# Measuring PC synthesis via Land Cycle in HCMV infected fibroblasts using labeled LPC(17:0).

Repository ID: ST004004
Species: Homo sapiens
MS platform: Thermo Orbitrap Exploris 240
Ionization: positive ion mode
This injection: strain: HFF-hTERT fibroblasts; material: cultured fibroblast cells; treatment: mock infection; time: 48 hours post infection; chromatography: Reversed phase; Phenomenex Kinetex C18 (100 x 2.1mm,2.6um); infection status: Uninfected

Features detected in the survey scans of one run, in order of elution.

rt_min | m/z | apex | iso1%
27.47 | 490.228 | 6.4e4 | -
27.50 | 415.273 | 1.4e5 | -
27.50 | 804.547 | 1.1e5 | 24
27.51 | 427.173 | 9.2e4 | -
27.51 | 425.363 | 5.3e4 | -
27.53 | 450.358 | 5.2e5 | -
27.53 | 279.159 | 4.7e5 | -
27.53 | 371.316 | 3.0e5 | -
27.53 | 261.149 | 7.8e4 | -
27.53 | 490.389 | 5.4e4 | -
27.54 | 399.178 | 4.6e5 | -
27.54 | 479.392 | 2.7e5 | -
27.54 | 435.322 | 1.3e5 | -
27.54 | 472.436 | 9.5e4 | 33
27.55 | 359.205 | 1.2e5 | -
27.57 | 614.535 | 8.1e4 | 49
27.57 | 303.305 | 5.5e4 | -
27.58 | 360.324 | 3.5e5 | 21
27.58 | 312.326 | 1.3e5 | -
27.58 | 530.441 | 9.5e4 | 39
27.58 | 850.251 | 5.3e4 | -
27.58 | 851.252 | 5.1e4 | -
27.58 | 852.250 | 5.1e4 | 40
27.59 | 439.462 | 2.8e5 | 31
27.59 | 321.315 | 1.1e5 | 21
27.61 | 442.228 | 8.8e4 | -
27.64 | 489.313 | 1.9e5 | 39
27.64 | 405.300 | 5.0e4 | -
27.66 | 590.433 | 5.7e4 | -
27.67 | 535.397 | 4.9e4 | -
27.71 | 506.421 | 8.3e4 | -
27.74 | 366.373 | 2.2e5 | 29
27.75 | 419.316 | 6.1e5 | -
27.75 | 520.436 | 3.3e5 | 40
27.75 | 441.298 | 3.0e5 | 27
27.78 | 420.319 | 1.6e5 | -
27.83 | 502.410 | 3.8e5 | 28
27.83 | 586.504 | 2.2e5 | 37
27.83 | 507.366 | 1.6e5 | 32
27.83 | 369.300 | 1.6e5 | 29
27.83 | 341.269 | 1.0e5 | 28
